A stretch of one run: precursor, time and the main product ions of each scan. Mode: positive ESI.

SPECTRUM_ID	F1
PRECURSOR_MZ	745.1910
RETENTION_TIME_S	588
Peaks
#1 745.1888;999
#2 725.8400;258
#3 725.5071;140
#4 742.5942;89
#5 726.1768;89
#6 741.5960;82
#7 226.9552;63
#8 726.5083;58
#9 743.5978;48
#10 265.9638;41
#11 200.9546;30
#12 438.2908;28
#13 117.0919;27
#14 554.8866;25
#15 409.2751;25
#16 743.5057;25
#17 389.2551;24
#18 505.3358;20

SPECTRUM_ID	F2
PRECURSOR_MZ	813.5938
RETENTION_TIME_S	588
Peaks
#1 505.3405;999
#2 447.2982;986
#3 389.2557;889
#4 563.3822;881
#5 226.9544;818
#6 679.4655;653
#7 621.4288;643
#8 186.1268;584
#9 795.5652;485
#10 737.5059;470
#11 175.1364;466
#12 117.0930;438
#13 157.1039;425
#14 157.1244;378
#15 313.2042;375
#16 215.1479;361
#17 331.2157;355
#18 115.0764;310

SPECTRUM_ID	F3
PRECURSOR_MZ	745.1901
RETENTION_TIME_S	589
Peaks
#1 745.1880;999
#2 725.8436;181
#3 725.5032;127
#4 726.1746;111
#5 742.5973;93
#6 741.5878;80
#7 726.5143;67
#8 226.9520;50
#9 743.5015;30
#10 742.5082;28
#11 743.5936;28
#12 743.0125;27
#13 409.7790;24
#14 438.2939;22
#15 741.5001;22
#16 265.9659;20
#17 525.8650;19
#18 200.9570;19

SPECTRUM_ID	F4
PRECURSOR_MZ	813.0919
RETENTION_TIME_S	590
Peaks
#1 621.4219;999
#2 175.1359;931
#3 447.2970;909
#4 563.3848;897
#5 505.3431;871
#6 117.0913;737
#7 186.1272;653
#8 679.4689;640
#9 810.5432;634
#10 389.2550;630
#11 265.9655;546
#12 226.9553;508
#13 737.5089;504
#14 809.5637;487
#15 795.5557;457
#16 233.1768;382
#17 622.4275;357
#18 157.1092;340

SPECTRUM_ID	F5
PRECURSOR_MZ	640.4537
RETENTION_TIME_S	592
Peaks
#1 640.4528;999
#2 637.4470;66
#3 638.4476;45
#4 637.9374;43
#5 200.9548;34
#6 158.9685;34
#7 226.9519;32
#8 603.4460;28
#9 129.9885;21
#10 636.9429;19
#11 637.5480;19
#12 638.5101;18
#13 638.9176;17
#14 575.4104;16
#15 265.9682;16
#16 243.9450;15
#17 216.9269;15

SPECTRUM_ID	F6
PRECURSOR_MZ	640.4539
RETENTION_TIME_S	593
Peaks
#1 640.4527;999
#2 637.4471;52
#3 226.9528;33
#4 638.4495;28
#5 158.9659;28
#6 265.9685;25
#7 411.3637;23
#8 603.4431;19
#9 216.9262;19
#10 638.5459;18
#11 129.9935;16
#12 638.5093;16
#13 200.9545;15
#14 637.9501;14
#15 619.4777;12

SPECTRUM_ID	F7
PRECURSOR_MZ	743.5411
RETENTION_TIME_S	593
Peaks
#1 741.5941;999
#2 741.8306;490
#3 226.9548;421
#4 741.5027;413
#5 725.8420;387
#6 265.9672;356
#7 740.5797;348
#8 740.5143;266
#9 740.2582;235
#10 200.9552;233
#11 467.3197;225
#12 725.5228;207
#13 438.2871;195
#14 469.3286;194
#15 740.0018;189
#16 389.2533;188
#17 467.8131;186
#18 117.0929;178

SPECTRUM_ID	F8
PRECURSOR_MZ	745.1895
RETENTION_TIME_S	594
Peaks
#1 745.1890;999
#2 725.5103;38
#3 741.8434;36
#4 265.9635;33
#5 467.3142;32
#6 742.1693;32
#7 742.5933;29
#8 725.8369;25
#9 726.1743;24
#10 741.5952;24
#11 226.9522;24
#12 741.5069;22
#13 742.4952;21
#14 743.5988;19
#15 438.7909;18
#16 409.7724;18
#17 737.5059;17
#18 525.3589;17

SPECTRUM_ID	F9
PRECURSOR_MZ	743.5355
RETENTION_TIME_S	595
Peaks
#1 741.5937;999
#2 226.9534;916
#3 741.5029;883
#4 265.9644;742
#5 741.8419;656
#6 740.5054;575
#7 740.2613;476
#8 725.8418;422
#9 725.5035;421
#10 409.2735;356
#11 467.3149;346
#12 158.9666;334
#13 679.4609;325
#14 739.9959;317
#15 438.2910;290
#16 380.2496;253
#17 447.3005;247
#18 737.5078;229

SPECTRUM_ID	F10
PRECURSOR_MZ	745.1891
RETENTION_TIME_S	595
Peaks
#1 745.1886;999
#2 725.5091;36
#3 725.8505;34
#4 726.1744;30
#5 496.3354;29
#6 226.9528;28
#7 741.8300;26
#8 741.5059;25
#9 467.3149;24
#10 743.5084;24
#11 679.4614;21
#12 265.9617;20
#13 742.5162;20
#14 741.5840;19
#15 742.1653;19
#16 262.2569;18
#17 438.2936;18
#18 742.5983;18

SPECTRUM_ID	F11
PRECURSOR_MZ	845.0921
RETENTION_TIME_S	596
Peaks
#1 845.0946;999
#2 226.9552;26
#3 842.2701;23
#4 841.9282;23
#5 841.5961;22
#6 843.5773;19
#7 842.5887;15
#8 265.9648;14
#9 621.4277;14
#10 389.2526;13
#11 679.4775;13
#12 506.3472;11
#13 158.9655;11
#14 563.3859;11
#15 117.0933;11
#16 822.9144;10
#17 815.5750;10
#18 737.5060;9

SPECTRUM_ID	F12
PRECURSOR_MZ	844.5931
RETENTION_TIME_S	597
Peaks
#1 844.5923;999
#2 841.9293;17
#3 505.3405;15
#4 842.2523;15
#5 679.4693;14
#6 841.5888;13
#7 389.2566;13
#8 226.9521;12
#9 842.5888;12
#10 563.3860;11
#11 447.2994;11
#12 621.4191;8
#13 737.5145;8
#14 175.1341;8
#15 117.0949;8
#16 795.5413;8
#17 158.9664;7
#18 823.2384;6

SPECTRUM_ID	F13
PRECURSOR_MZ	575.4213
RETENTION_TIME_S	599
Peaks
#1 575.4196;999
#2 572.0621;80
#3 572.4011;50
#4 164.9216;41
#5 573.4094;39
#6 226.9559;36
#7 158.9677;31
#8 571.7238;30
#9 194.0828;24
#10 90.9783;24
#11 200.9526;23
#12 562.4324;22
#13 142.9406;21
#14 216.9236;20
#15 343.2263;20
#16 386.3853;19
#17 315.1583;18
#18 541.8537;17

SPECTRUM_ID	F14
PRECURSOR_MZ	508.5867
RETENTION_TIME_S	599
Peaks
#1 508.5867;999
#2 142.9407;115
#3 490.4477;95
#4 506.4747;63
#5 491.4449;40
#6 158.9663;22

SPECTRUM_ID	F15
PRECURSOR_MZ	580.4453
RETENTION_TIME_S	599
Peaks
#1 580.4443;999
#2 164.9227;235
#3 194.0840;201
#4 386.3804;155
#5 562.4319;136
#6 577.4282;90
#7 563.4338;88
#8 195.0899;85
#9 142.9382;63
#10 158.9664;63
#11 577.4926;63
#12 564.5433;60
#13 165.0576;53
#14 578.4360;42
#15 137.0624;40
#16 226.9530;39
#17 243.9473;39
#18 577.3960;39

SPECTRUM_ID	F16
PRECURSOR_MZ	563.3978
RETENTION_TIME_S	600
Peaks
#1 226.9541;999
#2 158.9665;650
#3 561.4059;327
#4 90.9801;112
#5 505.3363;85
#6 389.2532;83
#7 467.3207;78
#8 310.3123;72
#9 380.2498;71
#10 117.0901;66
#11 447.2972;59
#12 107.9684;57
#13 184.8908;56
#14 380.7540;55
#15 409.2797;52
#16 560.3764;52
#17 186.1259;51
#18 233.1814;47

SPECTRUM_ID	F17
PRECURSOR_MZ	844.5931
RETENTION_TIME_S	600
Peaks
#1 844.5930;999
#2 447.3013;14
#3 563.3788;13
#4 505.3370;10
#5 389.2550;10
#6 226.9553;10
#7 621.4285;9
#8 679.4717;9
#9 842.2601;8
#10 737.5082;7
#11 117.0901;7
#12 186.1277;7
#13 795.5523;7
#14 157.1066;7
#15 841.5940;7
#16 841.9209;6
#17 680.4688;6
#18 842.5895;5

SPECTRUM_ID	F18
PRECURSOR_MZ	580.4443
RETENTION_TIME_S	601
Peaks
#1 580.4415;999
#2 194.0837;354
#3 164.9222;289
#4 386.3818;152
#5 142.9394;112
#6 562.4291;105
#7 226.9569;101
#8 577.4263;99
#9 577.4825;80
#10 158.9670;61
#11 387.3885;59
#12 564.5388;54
#13 195.0868;53
#14 167.0716;49
#15 252.8792;40
#16 578.4884;40
#17 90.9793;32
#18 283.2643;32

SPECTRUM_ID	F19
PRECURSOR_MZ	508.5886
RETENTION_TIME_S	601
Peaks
#1 508.5857;999
#2 142.9397;194
#3 490.4460;147
#4 506.4673;45
#5 90.9752;34
#6 506.3589;26
#7 491.4635;26
#8 256.3147;24
#9 490.3972;23
#10 107.9646;22

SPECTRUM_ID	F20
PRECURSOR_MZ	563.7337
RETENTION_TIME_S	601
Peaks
#1 226.9545;999
#2 158.9653;731
#3 561.4122;282
#4 90.9780;171
#5 447.3010;148
#6 389.2566;146
#7 438.2952;135
#8 313.2053;97
#9 409.2673;96
#10 380.2492;94
#11 467.3094;81
#12 331.2131;78
#13 505.3374;78
#14 525.3553;73
#15 438.7975;69
#16 129.9882;69
#17 362.9362;66
#18 175.1337;64

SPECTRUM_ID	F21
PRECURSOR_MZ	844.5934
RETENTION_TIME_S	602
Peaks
#1 844.5925;999
#2 505.3398;13
#3 389.2545;12
#4 563.3837;11
#5 226.9541;11
#6 621.4234;10
#7 447.2969;10
#8 795.5497;9
#9 841.9271;8
#10 679.4683;8
#11 737.5066;8
#12 117.0930;7
#13 186.1273;7
#14 233.1777;6
#15 842.2607;6
#16 175.1346;5
#17 157.1241;5
#18 265.9667;5

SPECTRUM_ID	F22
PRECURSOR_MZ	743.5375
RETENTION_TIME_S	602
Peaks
#1 467.3157;999
#2 741.8320;906
#3 438.2963;843
#4 741.4997;836
#5 740.4996;715
#6 226.9553;713
#7 265.9654;704
#8 409.2722;683
#9 496.3324;656
#10 740.7565;589
#11 525.3571;585
#12 438.7946;513
#13 496.8383;485
#14 740.2586;485
#15 447.2964;455
#16 505.3381;451
#17 200.9535;379
#18 186.1233;373

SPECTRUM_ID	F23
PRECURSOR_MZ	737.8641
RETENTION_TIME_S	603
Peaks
#1 734.5403;999
#2 226.9549;883
#3 735.5440;757
#4 467.3143;323
#5 409.2754;320
#6 158.9672;248
#7 447.2951;210
#8 380.2510;185
#9 438.2951;183
#10 736.1578;169
#11 496.3366;154
#12 525.3485;150
#13 265.9664;145
#14 389.2535;139
#15 438.7931;136
#16 679.4736;135
#17 467.8203;133
#18 351.2318;129

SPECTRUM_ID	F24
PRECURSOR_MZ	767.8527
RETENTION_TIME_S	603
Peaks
#1 745.1882;999
#2 744.8535;897
#3 745.5251;770
#4 226.9550;520
#5 745.8569;356
#6 764.5654;179
#7 746.1899;118
#8 765.5262;97
#9 765.5720;95
#10 430.9168;92
#11 158.9655;67
#12 362.9314;62
#13 766.1791;53
#14 746.5422;51
#15 765.8381;49
#16 294.9454;46
#17 90.9765;38
#18 741.8401;32

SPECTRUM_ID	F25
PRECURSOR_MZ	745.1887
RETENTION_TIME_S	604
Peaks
#1 745.1895;999
#2 496.3367;21
#3 438.2934;19
#4 525.3557;15
#5 226.9562;15
#6 409.2743;14
#7 467.3138;14
#8 447.2979;14
#9 737.5063;13
#10 621.4293;12
#11 496.8381;11
#12 525.8566;11
#13 186.1259;11
#14 679.4683;10
#15 743.5188;10
#16 554.3790;10
#17 389.2548;10
#18 265.9678;10

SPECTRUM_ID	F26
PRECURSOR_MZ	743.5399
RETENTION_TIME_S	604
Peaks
#1 226.9545;999
#2 496.3342;795
#3 265.9644;757
#4 737.5126;700
#5 409.2716;640
#6 438.2953;614
#7 380.2481;605
#8 740.4968;593
#9 447.2979;551
#10 554.3768;514
#11 740.2484;500
#12 563.3873;494
#13 741.5023;487
#14 389.2556;450
#15 525.3555;432
#16 438.7930;416
#17 496.8341;414
#18 351.2247;403

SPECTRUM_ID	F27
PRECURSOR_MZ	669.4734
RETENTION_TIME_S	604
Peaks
#1 669.4757;999
#2 226.9538;188
#3 158.9665;91
#4 265.9677;49
#5 667.4612;46
#6 622.0410;39
#7 90.9780;36
#8 667.7936;30
#9 666.5554;26
#10 644.0986;20
#11 644.4420;17
#12 666.4547;16
#13 362.9350;16
#14 666.4910;16
#15 667.5322;16
#16 317.1759;14
#17 644.7648;14
#18 184.8944;14

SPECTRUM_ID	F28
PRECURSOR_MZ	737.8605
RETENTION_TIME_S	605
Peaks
#1 734.5415;999
#2 226.9539;908
#3 735.5432;783
#4 438.2937;522
#5 454.2983;440
#6 496.3376;391
#7 467.3168;316
#8 409.2718;298
#9 525.3611;269
#10 380.2510;232
#11 554.3766;230
#12 496.8374;214
#13 389.2527;201
#14 447.2985;197
#15 117.0933;188
#16 158.9660;181
#17 505.3445;169
#18 621.4163;139

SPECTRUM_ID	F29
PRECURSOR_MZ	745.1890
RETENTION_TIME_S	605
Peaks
#1 745.1887;999
#2 438.2922;18
#3 409.2721;18
#4 467.3167;17
#5 496.3342;17
#6 737.5091;17
#7 525.3547;14
#8 447.2957;13
#9 226.9538;12
#10 265.9654;11
#11 380.2485;11
#12 505.3387;11
#13 621.4229;10
#14 563.3792;10
#15 743.5253;9
#16 389.2585;9
#17 679.4681;9
#18 742.5332;8

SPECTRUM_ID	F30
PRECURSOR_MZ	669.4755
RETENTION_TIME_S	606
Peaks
#1 669.4752;999
#2 226.9547;250
#3 158.9672;84
#4 666.5001;45
#5 90.9781;42
#6 667.4441;37
#7 666.4708;35
#8 667.7838;32
#9 265.9639;31
#10 667.4935;29
#11 644.4401;25
#12 667.9386;23
#13 667.5479;20
#14 644.0989;18
#15 317.1740;15
#16 227.9587;13

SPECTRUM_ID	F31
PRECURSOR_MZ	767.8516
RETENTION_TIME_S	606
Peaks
#1 745.1900;999
#2 744.8536;827
#3 745.5245;597
#4 226.9549;416
#5 745.8616;281
#6 746.1926;138
#7 362.9285;96
#8 764.5437;80
#9 766.1843;76
#10 158.9648;66
#11 765.5250;61
#12 90.9766;36
#13 745.0182;35
#14 751.5184;34
#15 746.5355;34
#16 294.9456;32
#17 745.1015;32
#18 765.4744;30

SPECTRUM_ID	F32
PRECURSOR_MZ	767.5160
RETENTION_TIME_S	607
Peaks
#1 745.1885;999
#2 744.8538;644
#3 745.5232;534
#4 745.8576;350
#5 226.9548;322
#6 746.1959;99
#7 362.9349;52
#8 430.9167;47
#9 158.9663;41
#10 746.5322;37
#11 746.8517;37
#12 765.5057;31
#13 765.5507;29
#14 764.5316;27
#15 765.1700;23

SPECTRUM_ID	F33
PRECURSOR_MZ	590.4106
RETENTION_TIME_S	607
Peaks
#1 590.4095;999
#2 587.5532;231
#3 320.8685;123
#4 142.9397;122
#5 588.9081;100
#6 588.5577;99
#7 252.8836;88
#8 184.8899;85
#9 226.9553;78
#10 587.4407;64
#11 588.3993;52
#12 264.2732;43
#13 570.7249;42
#14 216.9276;40
#15 587.3735;38

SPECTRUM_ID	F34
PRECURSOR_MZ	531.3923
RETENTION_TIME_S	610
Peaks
#1 531.3926;999
#2 158.9653;131
#3 90.9782;124
#4 226.9552;71
#5 529.3771;43
#6 256.2682;26
#7 497.3286;23
#8 497.8324;23
#9 129.9902;21
#10 528.4566;17
#11 529.4248;15
#12 510.5015;15

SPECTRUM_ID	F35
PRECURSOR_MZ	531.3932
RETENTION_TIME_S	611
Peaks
#1 531.3930;999
#2 158.9659;167
#3 90.9790;90
#4 226.9546;78
#5 529.3589;21
#6 184.8894;16
#7 529.4555;15

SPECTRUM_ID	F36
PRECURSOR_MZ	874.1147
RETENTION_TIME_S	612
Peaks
#1 874.1160;999
#2 226.9530;42
#3 362.9320;24
#4 872.6013;21
#5 430.9204;12
#6 265.9639;11
#7 872.2844;10
#8 117.0911;10
#9 505.3389;9
#10 871.9424;9
#11 186.1257;9
#12 737.5082;8
#13 158.9667;8
#14 621.4251;8
#15 447.2952;7
#16 563.3802;7
#17 679.4684;7
#18 157.1062;7

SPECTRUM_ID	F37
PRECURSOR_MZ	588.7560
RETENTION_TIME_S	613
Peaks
#1 505.3375;999
#2 158.9670;749
#3 585.3803;738
#4 226.9556;590
#5 252.8807;586
#6 216.9249;583
#7 447.3007;544
#8 380.2504;463
#9 467.3097;427
#10 371.2395;417
#11 389.2526;381
#12 142.9413;378
#13 129.9892;367
#14 331.2095;367
#15 184.8900;364

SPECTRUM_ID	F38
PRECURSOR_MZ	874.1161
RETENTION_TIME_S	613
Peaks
#1 874.1154;999
#2 226.9546;41
#3 872.6097;16
#4 563.3813;14
#5 679.4685;12
#6 621.4210;12
#7 447.2975;11
#8 430.9154;11
#9 362.9311;11
#10 265.9659;10
#11 505.3432;9
#12 872.2740;8
#13 389.2575;8
#14 871.9412;8
#15 186.1249;8
#16 871.6154;7
#17 226.9255;7
#18 117.0907;6

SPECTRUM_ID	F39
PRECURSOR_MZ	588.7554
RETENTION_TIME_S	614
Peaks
#1 447.2985;999
#2 216.9260;962
#3 90.9776;958
#4 389.2560;743
#5 331.2117;735
#6 158.9657;727
#7 505.3417;632
#8 563.3729;607
#9 252.8808;599
#10 585.7332;557
#11 226.9527;553
#12 467.3204;508
#13 175.1397;492
#14 586.4767;462
#15 320.8622;446
#16 585.3783;430
#17 467.8116;425

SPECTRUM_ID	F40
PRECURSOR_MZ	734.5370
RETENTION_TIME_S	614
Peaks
#1 226.9543;999
#2 734.5392;799
#3 731.5016;554
#4 731.8333;469
#5 467.3150;425
#6 438.2895;387
#7 496.3388;250
#8 732.1602;244
#9 409.2711;236
#10 447.3000;196
#11 525.3566;191
#12 496.8359;188
#13 732.5045;176
#14 438.7979;174
#15 158.9665;173
#16 380.2537;173
#17 265.9651;158
#18 554.3783;142

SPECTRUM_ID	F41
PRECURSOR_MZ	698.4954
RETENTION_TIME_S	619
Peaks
#1 698.4968;999
#2 226.9535;292
#3 158.9644;94
#4 696.2153;45
#5 669.4929;32
#6 90.9763;31
#7 696.8063;25
#8 696.4662;23
#9 696.7401;22
#10 414.3113;22
#11 695.4627;22
#12 681.4576;20
#13 681.9825;20
#14 695.9767;20
#15 129.9893;20
#16 216.9288;19
#17 627.4436;19
#18 218.9247;18

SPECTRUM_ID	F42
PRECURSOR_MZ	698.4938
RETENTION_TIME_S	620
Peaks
#1 698.4954;999
#2 226.9548;251
#3 158.9673;128
#4 669.4872;64
#5 90.9782;55
#6 696.4845;46
#7 695.9684;35
#8 696.2248;35
#9 681.7264;30
#10 362.9322;29
#11 627.4406;28
#12 129.9885;25
#13 678.4733;22
#14 696.7197;20
#15 696.9686;20
#16 294.9411;19
#17 427.2573;19
#18 265.9635;19

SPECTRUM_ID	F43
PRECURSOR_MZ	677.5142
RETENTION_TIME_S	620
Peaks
#1 677.5178;999
#2 265.9656;101
#3 226.9534;97
#4 590.4836;73
#5 435.2839;69
#6 158.9660;67
#7 200.9554;64
#8 675.5142;59
#9 675.4556;47
#10 90.9774;46
#11 436.2923;46
#12 659.7090;33
#13 675.6628;33
#14 197.9787;32
#15 471.3393;32

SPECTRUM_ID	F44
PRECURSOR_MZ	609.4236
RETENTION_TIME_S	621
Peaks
#1 609.4197;999
#2 129.9895;109
#3 200.9554;94
#4 226.9537;61
#5 607.4953;44
#6 471.3425;41
#7 606.4535;41
#8 158.9667;40
#9 283.2662;34
#10 265.9681;32
#11 607.4174;27
#12 255.2357;26
#13 90.9777;25
#14 590.4209;23
#15 607.5401;21
#16 157.1047;20
#17 438.2983;20
#18 607.9034;19

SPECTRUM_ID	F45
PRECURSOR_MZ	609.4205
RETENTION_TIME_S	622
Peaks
#1 609.4200;999
#2 471.3442;40
#3 129.9885;37
#4 226.9553;34
#5 265.9660;27
#6 158.9688;24
#7 200.9537;23
#8 606.4666;20
#9 607.3967;18
#10 104.9937;18
#11 197.9757;16
#12 447.3067;13
#13 472.3509;13
#14 283.2698;12
#15 505.3404;12
#16 607.5125;12
#17 467.3171;10
#18 607.8990;9

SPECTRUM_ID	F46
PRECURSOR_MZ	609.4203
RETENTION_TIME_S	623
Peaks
#1 609.4200;999
#2 471.3487;21
#3 200.9533;20
#4 472.3529;19
#5 265.9666;13
#6 129.9894;13
#7 158.9653;12
#8 447.2941;12
#9 226.9542;10
#10 606.4548;9
#11 90.9789;9
#12 607.4700;9
#13 606.4239;8
#14 607.3968;8
#15 607.8988;7
#16 563.3850;6
#17 505.3472;6
#18 525.3592;5

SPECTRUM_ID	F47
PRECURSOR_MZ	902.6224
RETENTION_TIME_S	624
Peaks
#1 902.6341;999
#2 226.9539;158
#3 362.9310;69
#4 430.9152;67
#5 265.9640;60
#6 158.9658;37
#7 294.9420;23
#8 498.9042;19
#9 363.9328;18
#10 744.8389;18
#11 216.9245;16
#12 795.5486;16
#13 352.8958;15
#14 563.3826;13
#15 90.9760;13

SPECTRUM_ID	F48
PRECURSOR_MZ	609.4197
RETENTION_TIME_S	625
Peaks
#1 609.4207;999
#2 129.9886;12
#3 200.9543;12
#4 607.5115;7
#5 389.2512;7
#6 447.2969;7
#7 226.9531;6
#8 197.9770;6
#9 606.4487;6
#10 505.3391;6
#11 117.0914;5
#12 158.9657;5
#13 409.2737;5
#14 607.8951;5

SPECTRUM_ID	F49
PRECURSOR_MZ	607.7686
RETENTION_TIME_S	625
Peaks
#1 265.9658;999
#2 226.9543;987
#3 129.9894;934
#4 605.4379;788
#5 200.9552;644
#6 447.2954;602
#7 158.9666;573
#8 389.2519;450
#9 563.3817;438
#10 525.3568;388
#11 197.9769;332
#12 505.3435;332
#13 471.3485;320
#14 467.3152;256
#15 380.2485;227
#16 117.0917;221
#17 604.4546;221
#18 351.2250;212

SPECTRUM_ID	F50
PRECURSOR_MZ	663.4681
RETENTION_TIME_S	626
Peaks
#1 663.4703;999
#2 226.9540;372
#3 158.9644;192
#4 660.4413;105
#5 320.8704;100
#6 90.9784;93
#7 660.2066;72
#8 659.9654;64
#9 661.6095;64
#10 660.6968;58
#11 661.4731;58
#12 609.7602;53
#13 129.9879;51
#14 648.4557;50
#15 660.9371;47
#16 252.8777;46
#17 255.9417;44
#18 197.9769;42

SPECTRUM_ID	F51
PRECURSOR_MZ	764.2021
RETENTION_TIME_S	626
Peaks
#1 745.1871;999
#2 744.8549;920
#3 745.5225;498
#4 226.9541;372
#5 764.2022;336
#6 745.8572;278
#7 216.9266;109
#8 158.9657;71
#9 746.1917;70
#10 218.9220;55
#11 265.9657;49
#12 352.8972;47
#13 362.9319;46
#14 744.7398;39
#15 699.5038;37
#16 741.8378;36
#17 762.5115;33
#18 760.8416;32

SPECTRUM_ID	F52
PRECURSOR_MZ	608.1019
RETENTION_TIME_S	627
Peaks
#1 265.9657;999
#2 226.9542;830
#3 158.9666;806
#4 129.9886;803
#5 605.4286;758
#6 447.2999;671
#7 200.9551;665
#8 389.2565;622
#9 505.3365;546
#10 467.3198;473
#11 197.9799;414
#12 563.3865;368
#13 380.7618;319
#14 438.2917;319
#15 380.2484;273
#16 606.4281;239
#17 605.5872;228
#18 605.5286;225

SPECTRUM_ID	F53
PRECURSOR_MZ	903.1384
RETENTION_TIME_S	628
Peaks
#1 903.1360;999
#2 226.9535;88
#3 430.9207;44
#4 362.9301;41
#5 158.9672;15
#6 498.9069;13
#7 265.9655;13
#8 117.0927;12
#9 505.3384;11
#10 737.5117;11
#11 679.4636;10
#12 853.5894;10
#13 447.2957;9
#14 795.5586;9
#15 175.1339;8
#16 233.1783;8
#17 621.4193;8
#18 420.8903;7

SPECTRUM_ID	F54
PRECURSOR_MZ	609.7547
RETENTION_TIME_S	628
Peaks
#1 609.7544;999
#2 447.2947;9
#3 563.3809;8
#4 389.2537;6
#5 200.9559;5

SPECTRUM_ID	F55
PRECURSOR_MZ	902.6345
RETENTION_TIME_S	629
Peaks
#1 902.6350;999
#2 226.9545;82
#3 430.9189;40
#4 362.9296;27
#5 158.9657;14
#6 679.4675;14
#7 216.9242;11
#8 505.3446;11
#9 265.9645;11
#10 447.2986;11
#11 621.4193;11
#12 186.1261;10
#13 737.5066;10
#14 634.8857;9
#15 498.9090;8
#16 795.5499;8
#17 117.0924;8
#18 175.1387;6

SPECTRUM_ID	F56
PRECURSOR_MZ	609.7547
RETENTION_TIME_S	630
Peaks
#1 609.7546;999
#2 447.2963;9
#3 389.2539;8
#4 200.9563;6
#5 563.3826;6

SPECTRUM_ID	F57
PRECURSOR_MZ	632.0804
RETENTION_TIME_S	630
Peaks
#1 609.7546;999
#2 609.4195;941
#3 226.9543;898
#4 610.0912;663
#5 158.9665;450
#6 610.4233;190
#7 629.1017;185
#8 629.4443;126
#9 628.7698;122
#10 90.9775;95
#11 362.9280;61
#12 630.4742;55
#13 630.5223;54
#14 317.1728;53
#15 609.6789;46
#16 294.9459;35
#17 629.9072;35
#18 309.2856;34

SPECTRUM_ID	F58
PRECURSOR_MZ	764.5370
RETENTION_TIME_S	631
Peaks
#1 764.5357;999
#2 745.1869;723
#3 744.8542;599
#4 745.5230;382
#5 226.9541;249
#6 745.8553;129
#7 746.1943;82
#8 158.9657;74
#9 728.0199;52
#10 218.9261;49
#11 216.9225;47
#12 90.9773;44
#13 761.1881;35
#14 362.9297;29
#15 727.5234;29
#16 729.5228;27
#17 762.5356;26
#18 761.5172;26

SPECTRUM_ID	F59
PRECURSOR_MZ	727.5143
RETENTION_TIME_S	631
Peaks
#1 727.5183;999
#2 226.9548;161
#3 216.9261;132
#4 725.8441;112
#5 725.4896;88
#6 707.2288;73
#7 707.7372;69
#8 724.5755;63
#9 707.4809;60
#10 707.9852;55
#11 158.9636;51
#12 218.9257;47
#13 265.9657;46
#14 706.9789;43
#15 725.5953;40
#16 320.8640;39
#17 388.8520;36
#18 724.4902;33

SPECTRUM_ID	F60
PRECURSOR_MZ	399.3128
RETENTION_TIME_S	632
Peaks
#1 399.3121;999
#2 129.9889;152
#3 90.9801;34

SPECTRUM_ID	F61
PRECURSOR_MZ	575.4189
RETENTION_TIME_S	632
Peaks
#1 575.4183;999
#2 573.4081;42
#3 573.4357;39
#4 573.1698;30
#5 129.9908;22
#6 319.2292;19
#7 158.9658;19
#8 261.1473;15

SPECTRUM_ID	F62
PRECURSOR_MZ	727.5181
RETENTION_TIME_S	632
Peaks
#1 727.5164;999
#2 725.4976;98
#3 226.9517;92
#4 216.9264;83
#5 725.8395;74
#6 707.2308;58
#7 265.9678;34
#8 707.4717;32
#9 320.8696;28
#10 129.9892;26
#11 725.5863;25
#12 663.4574;24
#13 725.2425;22
#14 158.9664;20
#15 252.8801;19
#16 685.4498;18
#17 707.9756;18
#18 592.5368;18

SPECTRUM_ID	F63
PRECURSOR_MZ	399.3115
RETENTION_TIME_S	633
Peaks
#1 399.3125;999
#2 129.9891;202
#3 90.9768;60
#4 158.9655;42
#5 397.3006;39

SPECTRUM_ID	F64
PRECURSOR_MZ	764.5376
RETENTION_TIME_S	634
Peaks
#1 764.5344;999
#2 745.1889;236
#3 744.8529;226
#4 745.5247;177
#5 226.9542;168
#6 745.8593;74
#7 746.1927;40
#8 727.5147;40
#9 761.5308;38
#10 728.0131;36
#11 216.9240;34
#12 761.1818;32
#13 158.9654;32
#14 218.9221;31
#15 409.2719;29
#16 525.3526;25
#17 496.3342;24
#18 354.8980;23

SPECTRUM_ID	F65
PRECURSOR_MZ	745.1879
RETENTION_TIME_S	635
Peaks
#1 745.1868;999
#2 226.9536;37
#3 265.9671;33
#4 438.2929;16
#5 496.8373;14
#6 129.9896;13
#7 409.2728;13
#8 467.3126;13
#9 158.9671;12
#10 525.3599;12
#11 721.8301;11
#12 737.5165;10
#13 721.4943;10
#14 496.3336;10
#15 722.5034;10
#16 743.5042;9
#17 621.4224;9
#18 679.4637;9

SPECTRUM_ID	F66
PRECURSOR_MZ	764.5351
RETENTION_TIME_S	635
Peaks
#1 764.5347;999
#2 745.1864;183
#3 744.8536;138
#4 745.5225;103
#5 226.9522;95
#6 745.8486;43
#7 761.5189;32
#8 216.9219;30
#9 158.9664;26
#10 728.0139;24
#11 727.5190;24
#12 746.1807;22
#13 761.1861;20
#14 438.2897;20
#15 728.5146;20
#16 525.3545;18
#17 380.2509;17
#18 612.4133;16

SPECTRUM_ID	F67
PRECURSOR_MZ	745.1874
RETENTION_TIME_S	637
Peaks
#1 745.1870;999
#2 226.9543;60
#3 265.9660;49
#4 743.5073;26
#5 129.9893;21
#6 741.5355;20
#7 721.5007;19
#8 380.2515;18
#9 742.5295;17
#10 496.3373;17
#11 467.3118;15
#12 728.9954;14
#13 721.8290;13
#14 729.9976;13
#15 200.9521;12
#16 438.2988;12
#17 701.5161;11
#18 362.9310;11

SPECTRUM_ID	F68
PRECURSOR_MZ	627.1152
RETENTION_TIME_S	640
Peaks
#1 226.9546;999
#2 625.5036;900
#3 624.0428;700
#4 317.1765;645
#5 158.9668;566
#6 216.9248;493
#7 447.2995;417
#8 621.4233;384
#9 389.2545;335
#10 505.3376;300
#11 563.3776;260
#12 409.2734;249
#13 467.3117;247
#14 467.8175;229
#15 438.2874;206
#16 129.9888;203
#17 380.2515;198
#18 625.4479;176

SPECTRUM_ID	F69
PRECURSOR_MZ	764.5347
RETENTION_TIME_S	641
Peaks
#1 764.5350;999
#2 699.5002;36
#3 226.9525;29
#4 744.8531;21
#5 745.1863;18
#6 745.5115;17
#7 467.3146;16
#8 700.5023;14
#9 216.9243;14
#10 438.2960;14
#11 218.9221;13
#12 745.8561;12
#13 447.2959;11
#14 761.1870;11
#15 380.2452;11
#16 438.7967;10
#17 158.9649;10
#18 496.3353;9

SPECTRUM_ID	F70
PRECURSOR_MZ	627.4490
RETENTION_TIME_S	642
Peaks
#1 317.1773;999
#2 226.9539;943
#3 447.2942;933
#4 625.5095;821
#5 624.0369;820
#6 216.9254;744
#7 158.9660;691
#8 563.3784;661
#9 505.3361;519
#10 409.2721;506
#11 621.4268;493
#12 389.2539;455
#13 438.2939;428
#14 496.3330;413
#15 467.3157;381
#16 622.4276;376
#17 506.3467;367
#18 331.2151;327

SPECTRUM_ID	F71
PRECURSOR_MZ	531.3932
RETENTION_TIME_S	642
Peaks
#1 531.3925;999
#2 158.9658;121
#3 226.9555;91
#4 90.9780;81
#5 129.9890;38
#6 529.3729;37
#7 529.3165;14

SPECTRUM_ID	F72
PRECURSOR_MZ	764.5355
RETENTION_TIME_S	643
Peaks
#1 764.5343;999
#2 226.9547;33
#3 745.1829;24
#4 699.5007;22
#5 216.9237;16
#6 438.2929;14
#7 158.9660;14
#8 744.8544;14
#9 745.5211;13
#10 496.8359;12
#11 409.2707;11
#12 583.3999;9
#13 438.7981;9
#14 496.3321;9
#15 745.8545;8
#16 525.3573;8
#17 737.5121;7
#18 744.0155;7

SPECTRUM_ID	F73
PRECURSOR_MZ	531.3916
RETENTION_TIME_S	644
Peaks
#1 531.3917;999
#2 158.9658;128
#3 90.9778;79
#4 226.9538;62
#5 129.9881;32
#6 529.3784;20

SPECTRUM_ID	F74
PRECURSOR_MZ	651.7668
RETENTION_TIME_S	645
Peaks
#1 629.1005;999
#2 628.7679;858
#3 629.4354;541
#4 629.7725;229
#5 226.9542;193
#6 648.7849;167
#7 158.9660;130
#8 648.4462;128
#9 630.1058;95
#10 649.4675;91
#11 608.4258;84
#12 648.9352;80
#13 649.4392;78
#14 649.5308;73
#15 90.9784;63
#16 649.1157;59
#17 648.6942;58
#18 337.1056;48

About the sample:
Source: Homo sapiens
Mass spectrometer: impact
Method: C18 RP-UHPLC, positive mode, Bruker Maxis Impact
Material: Urine
Data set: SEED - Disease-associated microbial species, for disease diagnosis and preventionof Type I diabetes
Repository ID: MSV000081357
